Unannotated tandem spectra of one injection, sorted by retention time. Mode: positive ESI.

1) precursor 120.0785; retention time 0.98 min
mz	norm. int.
120.078	999
96.528	115
93.068	75

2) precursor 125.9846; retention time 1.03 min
mz	norm. int.
84.956	999
102.971	67
109.057	67
97.070	54

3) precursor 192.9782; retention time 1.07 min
mz	norm. int.
192.980	999
135.042	313
164.981	283
132.954	205
142.951	142
84.958	138
174.971	130
173.985	127
94.063	119
177.105	112
103.042	108
171.989	104
116.983	101
148.975	101
152.925	97
164.023	97
146.016	89
116.962	86
130.086	82
175.030	82
150.969	71
131.004	67
152.075	63

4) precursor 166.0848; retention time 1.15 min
mz	norm. int.
120.079	999
166.084	940
149.058	98
84.957	89
121.082	88
143.993	63
125.986	51
131.047	35
142.985	26
148.971	24
159.084	23
162.009	23
132.042	20
119.938	18
118.065	17
125.969	16
126.034	15
106.026	15
148.959	14
103.054	14
146.934	14
122.075	11
156.999	10

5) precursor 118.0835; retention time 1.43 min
mz	norm. int.
118.084	999
98.973	100
101.060	92
76.034	71
100.075	71

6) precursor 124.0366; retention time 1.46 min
mz	norm. int.
124.038	999
84.957	294
80.044	65

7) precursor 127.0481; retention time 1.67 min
mz	norm. int.
127.047	999
115.025	118
102.968	101
116.969	68
110.020	55
84.956	53
98.980	29

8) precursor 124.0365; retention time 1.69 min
mz	norm. int.
124.038	999
84.958	89

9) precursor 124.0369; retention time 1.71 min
mz	norm. int.
124.037	999
84.959	136
113.962	112
102.969	78
105.011	61

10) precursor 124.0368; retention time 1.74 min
mz	norm. int.
124.037	999
113.963	87
122.024	63
117.959	60

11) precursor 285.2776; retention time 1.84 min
mz	norm. int.
187.100	999
283.263	666
285.274	619
271.215	504
136.073	495
257.251	476
197.130	457
175.121	419
201.127	409
238.219	409
228.165	390
140.990	352
217.015	342
154.170	314
171.135	314
203.078	314
157.071	304
204.076	304
223.166	304
243.111	304
214.089	285
229.142	276
275.032	276
167.120	266
239.236	266
273.151	257
140.029	238
169.122	238
194.088	238
257.103	238
151.003	228
181.138	219
211.142	219
270.185	219
271.154	219
127.130	200

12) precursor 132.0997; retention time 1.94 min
mz	norm. int.
86.093	999
132.101	670
121.033	178
104.007	133
114.964	129
90.944	120
120.025	111
121.963	58

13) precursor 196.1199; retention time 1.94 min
mz	norm. int.
173.984	999
193.135	423
155.972	346
120.075	290
196.118	214
120.062	181
150.056	149
172.987	145
192.892	137
127.079	129
133.083	121
152.089	121
142.949	113
153.975	109
85.083	105
132.962	105
83.056	97
154.128	93
168.974	93
136.072	89
174.983	89
166.980	85
123.017	77
149.095	77
111.980	68
154.960	68
126.999	64
150.966	60

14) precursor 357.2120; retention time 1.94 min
mz	norm. int.
244.128	999
357.210	932
101.070	211
131.051	207
355.187	207
183.148	204
211.143	204
340.163	166
210.115	152
147.074	144
346.164	144
355.685	137
262.095	126
120.080	122
146.091	122
298.102	122
326.267	122
341.830	122
152.055	118
213.079	118
355.010	118
279.173	115
130.032	111
134.996	111
294.151	111
337.278	111
346.074	111
88.024	107
339.131	107
109.100	104
217.118	104
228.077	104
229.008	104
297.169	104
339.290	104
129.051	100

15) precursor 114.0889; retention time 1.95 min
mz	norm. int.
114.089	999
108.953	38
90.943	31
108.008	31
74.936	26
79.050	22
97.025	21

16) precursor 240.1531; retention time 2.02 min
mz	norm. int.
240.152	999
116.069	244
176.999	163
206.093	114
109.079	99
118.940	94
200.181	92
153.129	89
170.104	86
211.032	86
175.986	81
231.154	81
166.055	79
173.127	79
185.152	76
233.087	76
98.972	74
142.044	66
184.064	66
202.783	66
230.086	66
232.119	66
149.063	64
159.941	64
170.069	64
223.874	64
209.153	61
117.071	58
216.079	58
133.073	56
234.127	56
235.100	56
111.112	53
195.017	53
200.951	53
197.010	51

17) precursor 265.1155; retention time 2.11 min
mz	norm. int.
265.115	999
166.045	297
218.102	170
118.080	126
120.079	119
187.982	112
112.029	109
116.979	109
151.091	109
155.115	109
167.019	106
248.175	102
258.104	99
182.947	95
148.117	89
208.090	89
222.008	89
177.008	85
179.094	85
218.036	85
90.052	82
245.022	82
177.108	78
207.071	78
252.100	78
263.237	78
184.949	75
226.137	75
162.114	72
121.096	65
150.015	61
263.069	61
249.026	58
222.986	51
219.145	44

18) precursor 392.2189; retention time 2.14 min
mz	norm. int.
392.222	999
277.152	323
372.129	227
116.069	206
120.080	197
232.131	189
342.158	189
136.073	176
215.972	172
340.340	172
368.227	172
260.138	160
197.135	151
248.138	151
329.165	151
187.106	147
167.114	143
155.082	139
231.090	139
127.035	130
166.084	130
231.115	130
250.158	130
236.146	126
264.122	126
237.114	122
345.219	122
118.063	118
223.166	118
339.212	118
351.044	118
389.883	118
122.055	113
192.960	113
244.124	113
249.161	113

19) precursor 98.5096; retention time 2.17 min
mz	norm. int.
98.510	999
87.000	207
96.508	120

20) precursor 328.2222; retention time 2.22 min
mz	norm. int.
328.226	999
215.135	540
326.211	397
116.066	360
285.284	307
326.174	287
247.241	237
165.162	213
311.279	213
280.163	197
198.087	180
86.096	160
102.050	151
245.227	139
97.062	135
179.028	135
196.129	135
88.037	131
93.071	131
187.154	131
298.104	131
309.146	131
319.189	127
157.166	123
191.169	123
158.119	119
166.059	119
204.155	119
214.157	119
153.113	115
279.174	115
177.035	111
295.190	111
309.282	111
81.981	106
84.042	106

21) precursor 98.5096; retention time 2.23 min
mz	norm. int.
87.001	999
96.005	835
89.010	193

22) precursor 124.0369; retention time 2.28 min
mz	norm. int.
124.036	999
113.967	101
93.018	67
80.049	65
105.932	60
84.954	58
90.943	47

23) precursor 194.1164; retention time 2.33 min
mz	norm. int.
194.114	999
183.123	287
135.042	246
148.021	160
166.970	155
192.111	137
126.031	123
176.999	123
171.986	119
170.943	114
182.996	110
182.113	96
172.980	91
130.955	87
172.024	82
164.983	68
149.006	55
142.953	50

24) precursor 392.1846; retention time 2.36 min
mz	norm. int.
216.088	999
300.106	791
245.113	736
241.093	350
240.088	230
390.217	211
283.088	204
331.219	185
272.118	182
268.086	178
187.085	162
301.118	156
116.064	146
217.086	143
285.087	143
333.148	143
217.134	126
246.113	126
344.136	123
361.131	107
226.102	104
227.103	104
317.373	104
343.169	104
380.700	104
355.013	97
226.127	94
295.145	94
367.248	94
374.207	94
383.729	94
390.133	94
140.013	91
228.065	91
154.093	88
209.136	88

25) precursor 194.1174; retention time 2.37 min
mz	norm. int.
194.116	999
148.988	156
151.068	109
135.038	99
181.866	95
116.018	76
161.135	76
125.010	71
164.972	66
176.999	59
133.082	57
132.953	54
142.957	54
171.139	52
175.953	45
170.925	40
120.076	36
174.971	33
94.965	28

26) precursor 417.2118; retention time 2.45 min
mz	norm. int.
417.208	999
270.145	940
173.095	457
116.066	444
302.153	398
120.078	245
121.834	229
138.064	207
245.124	195
373.088	190
214.016	165
271.128	165
355.224	165
412.208	157
156.076	148
282.090	140
332.163	140
132.083	135
158.087	135
233.028	135
393.168	131
415.255	131
339.159	127
285.150	123
348.069	123
82.071	119
231.063	119
284.099	119
386.147	119
139.962	114
234.112	114
306.083	114
374.661	114
401.055	114
270.111	110
127.080	106

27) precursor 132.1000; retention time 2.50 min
mz	norm. int.
132.099	999
86.093	594
116.024	85
113.966	62
86.001	59
90.946	51

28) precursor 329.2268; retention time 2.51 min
mz	norm. int.
213.158	999
116.068	630
229.156	441
311.161	344
311.294	315
86.095	243
310.220	214
265.257	208
100.075	178
313.164	175
214.111	152
132.096	149
312.169	149
255.236	130
196.130	126
101.082	120
311.198	120
312.208	117
312.288	117
298.150	114
247.240	107
263.240	107
277.175	104
307.041	104
327.095	104
100.038	101
173.001	101
231.159	97
244.102	97
165.160	94
172.156	94
214.019	94
252.121	94
215.032	91
230.155	91
121.061	88

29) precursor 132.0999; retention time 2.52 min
mz	norm. int.
132.100	999
86.093	405
113.961	163
98.997	67

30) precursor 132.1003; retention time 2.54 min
mz	norm. int.
86.093	999
132.101	796
87.101	129
113.957	108
122.014	87
90.944	83

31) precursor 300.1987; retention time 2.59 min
mz	norm. int.
300.200	999
193.141	455
102.088	277
216.120	258
202.102	255
159.063	203
123.110	166
130.999	114
279.085	98
182.082	95
145.046	92
166.031	86
236.962	86
283.128	86
84.076	83
184.053	80
173.987	77
217.089	77
167.077	74
243.232	74
81.066	71
298.180	71
141.966	68
173.122	68
115.086	65
264.137	65
281.178	61
257.126	55
257.248	55
249.054	52

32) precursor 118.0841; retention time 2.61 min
mz	norm. int.
118.083	999
79.013	96
94.938	80

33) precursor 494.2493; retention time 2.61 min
mz	norm. int.
494.249	999
196.099	308
379.183	270
178.088	215
214.102	210
297.159	144
325.154	144
492.264	114
247.143	109
440.222	93
492.190	92
232.118	88
400.467	87
121.081	80
300.170	80
120.081	74
248.143	74
263.141	74
219.154	73
419.167	73
456.781	71
381.432	69
315.161	67
168.099	66
380.195	64
421.710	64
330.764	62
439.961	62
339.225	61
346.690	61
404.689	61
437.038	61
310.086	59
226.024	57
211.959	55
313.047	55

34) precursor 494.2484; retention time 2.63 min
mz	norm. int.
494.254	999
178.085	467
379.171	165
196.099	129
116.067	128
263.135	122
440.224	96
120.079	86
407.201	83
297.157	82
214.108	71
247.143	71
182.050	69
440.164	67
202.120	65
345.185	61
492.283	57
278.116	54
164.079	53
476.225	53
437.756	51
179.052	50
204.109	49
409.228	49
343.178	47
475.221	46
167.090	44
352.161	44
491.282	44
492.247	43
287.908	42
375.121	42
409.865	42
421.186	42
427.655	42
488.524	42

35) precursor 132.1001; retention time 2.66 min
mz	norm. int.
132.100	999
86.093	856
129.030	188
113.964	164
122.018	162
110.025	98
112.990	74
120.024	74
90.942	53
121.962	45

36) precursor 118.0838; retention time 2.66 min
mz	norm. int.
118.084	999
99.017	161
113.020	85

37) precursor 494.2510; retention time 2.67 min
mz	norm. int.
494.250	999
214.105	291
491.287	278
178.086	266
196.098	248
202.123	192
247.142	162
492.277	159
379.186	149
472.568	114
380.200	111
120.077	109
116.072	106
269.020	104
345.180	101
276.186	99
294.147	99
492.213	99
202.058	96
366.120	96
232.962	94
291.113	89
172.032	86
315.186	86
339.228	86
119.081	83
242.013	83
150.091	81
182.055	81
245.156	81
280.075	81
400.204	81
232.110	78
350.014	78
484.825	78
181.097	76

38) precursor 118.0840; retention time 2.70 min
mz	norm. int.
118.085	999
101.059	69
98.973	50

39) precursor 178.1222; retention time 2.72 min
mz	norm. int.
178.121	999
119.047	185
176.048	125
159.944	104
167.082	104
132.004	101
130.990	97
159.017	84
98.969	80
154.989	80
163.066	80
153.007	77
132.997	63
167.019	49

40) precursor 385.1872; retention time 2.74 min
mz	norm. int.
385.185	999
123.052	317
263.139	292
383.216	163
337.151	145
155.080	136
369.201	125
268.165	100
349.672	86
264.133	84
383.119	84
117.998	82
226.075	79
338.162	77
253.079	72
271.170	72
325.267	72
383.286	72
105.053	70
366.163	68
375.108	68
116.069	66
120.076	66
157.085	66
175.147	66
227.204	66
190.083	63
339.180	63
341.047	63
346.150	63
309.187	61
321.196	61
185.124	59
156.033	57
281.132	57
286.073	57

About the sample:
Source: Mus musculus
MS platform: maXis
Health: NASH, HCC, no IgA
Time: 11 months
Genotype: Iga knockout
Material: feces
Extract: ethanol-water (9:1)
Method: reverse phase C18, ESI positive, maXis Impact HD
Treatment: high-fat diet
Antibiotics: none
Strain: C57Bl/6
Title: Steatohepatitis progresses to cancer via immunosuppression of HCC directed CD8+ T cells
